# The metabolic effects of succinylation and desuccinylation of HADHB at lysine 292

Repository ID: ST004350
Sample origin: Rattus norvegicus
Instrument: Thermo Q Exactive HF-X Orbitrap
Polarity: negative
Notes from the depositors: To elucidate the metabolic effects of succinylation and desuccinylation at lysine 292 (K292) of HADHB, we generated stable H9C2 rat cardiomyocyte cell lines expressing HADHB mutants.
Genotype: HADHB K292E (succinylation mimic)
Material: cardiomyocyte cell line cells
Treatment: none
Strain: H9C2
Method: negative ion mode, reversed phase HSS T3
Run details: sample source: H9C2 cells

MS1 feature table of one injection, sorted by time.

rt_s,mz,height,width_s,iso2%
256,132.0293,6.6e5,15,-
257,302.1430,3.4e6,5,-
257,276.9737,2.2e6,6,-
257,221.0664,1.4e6,14,-
257,225.1124,1.0e6,17,-
257,243.1239,1.0e6,14,-
257,185.1541,8.6e5,17,-
257,208.9827,7.0e5,14,-
257,235.0144,6.0e5,8,-
257,109.0285,5.8e5,8,-
258,94.9241,5.5e6,61,-
258,227.0923,2.8e6,5,-
258,243.0615,1.0e6,17,-
258,111.0804,9.9e5,9,-
258,98.9729,9.1e5,45,-
258,102.0267,8.5e5,17,-
258,266.0224,5.4e5,6,-
258,127.0001,4.9e5,9,-
259,118.9682,2.4e6,56,-
259,104.0342,8.6e5,18,-
259,153.0910,6.9e5,15,-
259,125.0478,5.9e5,7,-
259,224.0275,4.3e6,5,-
259,225.0248,2.7e6,5,-
259,225.0074,2.1e6,5,-
259,301.0593,1.7e6,3,-
259,217.0482,8.3e5,6,-
259,152.0708,6.8e5,7,-
259,102.0186,6.7e5,17,-
259,131.0898,6.4e5,16,-
259,299.1495,5.2e5,7,-
260,135.0442,3.8e6,10,-
260,247.0614,1.3e6,8,-
260,215.1286,8.7e5,17,-
260,91.0544,7.3e5,7,-
260,164.8354,6.1e5,14,-
261,233.0847,8.5e5,9,-
261,149.0458,7.1e5,16,-
261,524.9291,6.6e5,17,-
261,213.0556,6.6e5,10,-
261,97.0286,5.3e5,15,-
262,207.0222,1.4e6,5,-
262,261.0256,6.4e5,7,-
262,446.1947,2.3e6,11,-
262,294.4803,8.1e5,11,-
262,229.0607,5.9e5,8,-
263,212.9789,1.3e6,5,-
263,522.1581,1.1e6,5,-
263,250.1207,9.0e5,5,-
263,152.8828,6.5e5,17,-
263,253.2174,6.5e5,14,-
263,456.1068,6.4e5,4,-
263,214.8834,6.0e5,13,-
263,303.1444,6.0e5,4,-
263,218.9645,5.6e5,10,-
263,111.0440,5.2e5,13,-
264,574.2232,8.3e5,6,-
264,219.0659,7.5e5,7,-
264,121.0384,7.0e5,10,-
264,158.0816,6.5e5,17,-
264,236.9309,6.2e5,15,-
264,110.0235,4.9e5,9,-
265,216.1060,1.4e6,5,-
265,211.0969,7.8e5,16,-
265,192.9579,6.3e5,12,-
265,378.1075,5.0e5,6,-
265,177.0549,6.1e6,6,-
265,178.9722,5.2e6,57,-
265,258.1702,3.0e6,5,-
265,327.1388,1.8e6,8,-
265,165.0910,1.6e6,5,-
265,251.1107,1.3e6,5,-
265,130.0497,1.2e6,17,-
265,96.9210,1.1e6,24,-
265,338.1428,9.8e5,4,-
265,265.1057,8.5e5,7,-
265,197.0810,7.7e5,14,-
265,389.1454,6.7e5,3,-
265,247.1911,6.6e5,3,-
265,229.1446,6.2e5,13,-
265,295.1188,5.7e5,7,-
265,267.0895,5.4e5,8,-
266,166.0135,5.7e6,6,-
266,387.1490,2.4e6,5,-
266,186.1127,1.7e6,7,-
266,427.1661,1.5e6,5,-
266,411.1938,1.1e6,5,-
266,343.2069,1.0e6,3,-
266,587.2861,9.4e5,4,-
266,449.1482,9.3e5,5,-
266,245.1387,8.8e5,6,-
266,181.0859,8.4e5,11,-
266,134.8935,7.7e5,17,-
266,139.1118,7.4e5,6,-
266,133.0130,7.4e5,12,-
266,365.1664,7.4e5,4,-
266,144.0654,6.7e5,14,-
266,294.1367,6.7e5,6,-
266,115.0026,6.4e5,16,-
266,187.0608,5.7e5,8,-
266,213.1492,5.5e5,5,-
266,476.0901,5.5e5,8,-
266,139.0392,5.2e5,14,-
267,113.0595,4.6e6,7,-
267,195.0634,1.8e6,5,-
267,179.0342,1.6e6,7,-
267,256.1551,1.3e6,6,-
267,159.0650,9.2e5,17,-
267,264.1273,9.0e5,5,-
267,193.0498,7.1e5,12,-
267,141.0911,6.6e5,8,-
267,168.1022,6.3e5,5,-
268,564.2009,1.9e6,7,-
268,517.6788,1.7e6,5,-
268,602.2022,1.4e6,5,-
268,350.1083,1.1e6,19,-
268,199.1331,1.1e6,17,-
268,308.9565,9.8e5,19,-
268,119.0388,5.7e5,8,-
268,157.0128,5.3e5,13,-
268,299.0268,1.4e6,6,-
268,172.1418,8.3e5,53,-
268,302.5328,7.7e5,15,-
268,196.0247,5.9e5,9,-
268,353.0123,5.7e5,4,-
268,149.0236,5.3e5,11,-
269,223.0176,2.3e6,12,-
269,133.0647,1.4e6,9,-
269,83.0242,1.2e6,5,-
269,125.0593,1.2e6,5,-
269,126.0706,1.1e6,3,-
269,195.1017,1.1e6,7,-
269,140.0346,4.9e5,4,-
270,208.0067,1.8e6,4,-
270,161.0598,1.1e6,4,-
270,303.0883,1.0e6,9,-
270,257.0583,9.5e5,4,-
270,255.1228,9.3e5,6,-
270,210.9299,6.9e5,14,-
270,147.0290,6.0e5,13,-
271,243.0097,5.2e6,17,-
271,207.1054,4.2e6,4,-
271,146.0364,1.4e6,4,-
271,208.9301,8.6e5,17,-
271,283.1550,7.0e5,3,-
271,381.1117,5.9e5,4,-
271,95.0240,5.5e5,15,-
272,260.9758,9.0e5,32,-
273,150.4836,1.6e6,4,-
273,305.0225,1.0e6,42,-
273,75.0077,8.1e5,8,-
274,207.9599,3.5e6,6,-
274,269.9604,1.9e6,6,-
274,149.5203,1.7e6,4,-
274,299.0520,1.6e6,4,-
274,314.0085,1.0e6,5,-
274,225.0244,3.7e6,5,-
274,322.9931,2.6e6,4,-
274,134.9423,1.2e6,24,-
274,96.9645,1.2e6,4,-
274,244.9844,1.2e6,38,-
274,159.0285,1.1e6,10,-
274,275.0958,1.1e6,7,-
274,148.9930,9.4e5,4,-
275,277.0158,5.0e6,4,-
275,308.0990,2.1e6,131,-
275,209.9567,1.4e6,5,-
275,108.0205,7.9e5,5,-
276,225.0074,3.3e6,4,-
276,287.1060,1.5e6,4,-
276,185.9777,1.2e6,6,-
276,159.0651,1.1e6,77,-
277,299.0269,3.8e6,4,-
277,319.0105,1.2e6,10,-
277,269.2115,1.1e6,38,-
277,225.0616,3.8e6,7,-
277,318.0191,2.0e6,10,-
277,243.0616,1.2e6,76,-
277,449.1780,1.1e6,4,-
277,507.1933,1.1e6,2,-
277,514.1681,1.0e6,3,-
277,158.0895,1.0e6,4,-
277,322.1656,9.8e5,8,-
277,109.0284,6.3e5,13,-
278,159.1015,6.5e6,5,-
278,289.0091,8.0e5,38,-
279,554.2144,2.2e6,6,-
279,226.1438,1.1e6,5,-
279,181.1224,1.0e6,4,-
279,398.1271,8.5e5,7,-
279,307.1122,5.5e5,9,-
280,155.0703,3.9e6,6,-
280,168.1021,3.0e6,5,-
280,316.1584,2.3e6,5,-
280,223.0955,1.6e6,6,-
280,179.0701,9.5e5,8,-
280,293.0970,7.8e5,4,-
280,212.8861,4.8e5,7,-
280,269.1398,1.3e6,8,-
280,153.0546,8.5e5,8,-
280,377.0907,8.1e5,8,-
280,209.0663,5.2e5,9,-
281,177.0550,4.7e6,6,-
281,189.1126,1.9e6,14,-
281,208.9835,1.2e6,7,-
281,360.1024,1.2e6,4,-
281,338.1196,1.1e6,5,-
281,133.0648,1.0e6,7,-
281,111.0804,5.5e5,10,-
281,143.9901,5.5e5,8,-
281,242.0792,5.3e5,10,-
281,259.1185,4.9e5,5,-
282,219.1057,2.7e6,4,-
282,384.1456,1.1e6,6,-
282,400.1196,6.4e5,5,-
283,137.0345,6.3e6,6,-
283,253.1066,5.5e6,5,-
283,192.9576,8.4e5,68,-
283,157.0497,7.3e5,74,-
283,91.0274,7.0e5,7,-
283,146.0364,5.1e5,10,-
283,289.1001,4.4e6,5,-
283,168.0297,3.5e6,5,-
283,415.0930,1.6e6,6,-
283,139.1119,1.5e6,9,-
283,391.0509,1.5e6,5,-
283,256.9944,1.3e6,10,-
283,431.0686,1.1e6,4,-
283,369.0669,8.4e5,5,-
283,102.0551,7.4e5,74,-
283,302.5328,6.0e5,22,-
283,382.5488,5.4e5,5,-
283,283.1178,5.2e5,5,-
284,211.1335,4.4e6,5,-
284,271.1541,1.5e6,6,-
284,460.2112,1.1e6,8,-
284,208.9301,8.3e5,57,-
284,229.0613,7.7e5,13,-
284,211.0436,6.4e5,3,-
284,231.1234,6.3e5,8,-
284,157.0127,5.6e5,72,-
284,155.0336,5.5e5,5,-
284,393.0469,5.3e5,4,-
284,201.9566,5.2e5,12,-
284,273.1343,4.9e5,9,-
285,223.0180,1.9e6,34,-
285,339.1442,1.2e6,7,-
285,229.1435,9.7e5,13,-
285,144.9905,8.4e5,6,-
285,169.0500,8.4e5,6,-
285,137.0595,5.4e5,4,-
286,277.1073,2.1e6,6,-
286,372.1945,5.4e5,4,-
286,117.0335,5.2e5,5,-
286,340.1223,3.5e6,8,-
286,180.0295,3.0e6,5,-
286,294.4804,8.8e5,28,-
286,427.1894,8.4e5,5,-
286,176.9349,6.6e5,39,-
286,283.1368,6.4e5,4,-
286,243.1595,6.1e5,23,-
287,187.1335,5.1e6,4,-
287,281.1395,1.1e6,10,-
287,352.1203,6.8e5,11,-
287,165.0546,4.9e5,7,-
288,256.2352,3.4e6,320,-
288,279.1240,1.7e6,6,-
288,301.2013,1.1e6,7,-
288,236.0777,5.8e5,7,-
288,300.0262,5.1e5,7,-
289,264.1368,3.0e6,4,-
289,492.1245,2.5e6,4,-
289,250.1440,1.8e6,9,-
289,272.1872,1.7e6,4,-
289,310.1629,1.6e6,4,-
289,286.1189,1.4e6,4,-
289,163.0752,1.4e6,7,-
289,326.1368,9.9e5,4,-
289,266.1340,9.4e5,3,-
289,155.1066,5.9e5,7,-
289,285.0336,3.3e6,4,-
289,130.0497,1.1e6,77,-
289,223.0820,6.7e5,3,-
289,272.0888,5.7e5,19,-
290,259.1125,2.6e6,5,-
290,193.0985,2.5e6,12,-
290,259.0094,1.3e6,9,-
290,99.0440,9.6e5,31,-
290,193.0893,6.9e5,10,-
290,259.1546,6.7e5,9,-
290,364.9814,4.9e5,8,-
291,191.0187,1.2e6,76,-
291,257.1387,1.0e6,4,-
291,345.2282,5.9e5,13,-
291,110.9842,5.3e5,31,-
291,234.1581,5.3e5,13,-
291,225.1237,5.1e5,5,-
292,365.1167,4.9e6,5,-
292,184.1044,1.3e6,7,-
292,287.1395,1.3e6,10,-
292,207.0685,1.2e6,7,-
292,236.0952,1.0e6,8,-
292,275.2794,9.6e5,3,-
292,261.9611,6.4e5,17,-
292,328.0571,5.9e5,6,-
292,215.0324,5.5e5,22,-
292,164.8358,5.1e5,32,-
292,124.1322,5.0e6,4,-
292,270.1714,4.0e6,4,-
292,253.1438,2.4e6,4,-
292,186.1659,2.0e6,4,-
292,207.1421,1.8e6,4,-
292,124.0394,1.0e6,29,-
292,302.1068,1.0e6,5,-
292,255.1228,9.6e5,20,-
292,290.1512,9.6e5,4,-
292,591.2557,7.1e5,4,-
292,538.2232,6.6e5,6,-
292,127.1432,6.3e5,5,-
292,299.1856,6.1e5,16,-
292,191.0553,5.0e5,24,-
292,194.9877,5.0e5,13,-
292,155.0338,5.0e5,18,-
293,154.0913,1.5e6,4,-
293,198.9748,5.7e5,26,-
293,362.1060,5.5e5,7,-
293,180.9888,5.3e5,72,-
293,217.0475,5.0e5,6,-
294,166.0133,1.9e6,7,-
294,278.1428,1.2e6,3,-
294,166.0503,7.5e5,39,-
294,269.1755,7.3e5,7,-
294,143.9904,5.4e5,17,-
294,139.0392,5.1e5,22,-
295,197.0795,2.1e6,6,-
295,230.1221,1.8e6,5,-
295,299.0952,1.4e6,8,-
295,326.1095,9.4e5,75,-
295,127.0137,7.4e5,27,-
295,229.0493,5.6e5,6,-
295,147.0439,4.6e6,5,-
295,213.1124,2.8e6,6,-
295,274.2017,2.0e6,4,-
295,361.0424,1.5e6,10,-
295,146.9650,7.9e5,74,-
295,246.1709,7.8e5,3,-
295,514.1681,6.1e5,4,-
295,103.0025,5.0e5,11,-
296,351.1118,2.4e6,11,-
296,171.0270,1.7e6,76,-
296,355.1692,1.5e6,6,-
296,394.1323,1.1e6,7,-
296,141.0548,7.3e5,23,-
296,235.0999,6.8e5,10,-
296,133.0130,6.7e5,32,-
296,133.0496,6.1e5,73,-
296,273.1709,5.9e5,7,-
296,298.1660,5.8e5,3,-
296,123.0078,5.2e5,62,-
296,247.0972,5.2e5,5,-
296,168.1020,4.9e5,6,-
297,556.2303,4.9e6,4,41
297,125.0597,9.4e5,5,-
298,283.1369,2.9e6,4,-
298,370.1682,2.3e6,4,-
298,178.0863,1.3e6,4,-
298,330.1743,2.4e6,5,-
298,211.0967,1.3e6,9,-
298,284.1859,5.9e5,6,-
299,259.0999,4.1e6,16,-
299,232.9748,2.5e6,83,-
299,167.0704,1.9e6,5,-
299,359.1651,1.8e6,5,-
299,163.0918,1.2e6,21,-
299,210.9301,1.2e6,75,-
299,616.2937,1.2e6,5,-
299,231.1239,7.1e5,13,-
299,524.9291,7.0e5,31,-
301,282.9657,9.7e5,22,-
301,243.1239,1.4e6,5,-
302,240.1601,3.2e6,4,-
302,251.0907,5.5e5,5,-
303,586.2420,1.9e6,5,-
303,167.1066,7.3e5,7,-
303,102.0267,6.9e5,74,-
303,209.0664,6.1e5,19,-
303,239.0902,5.1e5,12,-
304,160.0518,3.2e6,4,-
304,127.0757,2.8e6,9,-
304,269.0878,1.5e6,10,-
304,158.0602,1.1e6,16,-
304,267.1227,9.8e5,10,-
304,259.0563,9.5e5,4,-
304,316.1583,8.0e5,6,-
304,151.0506,7.9e5,7,-
304,159.0445,7.9e5,4,-
304,303.0844,5.8e5,4,-
304,227.1287,3.7e6,6,-
304,217.0023,3.2e6,100,-
304,195.1016,2.9e6,6,-
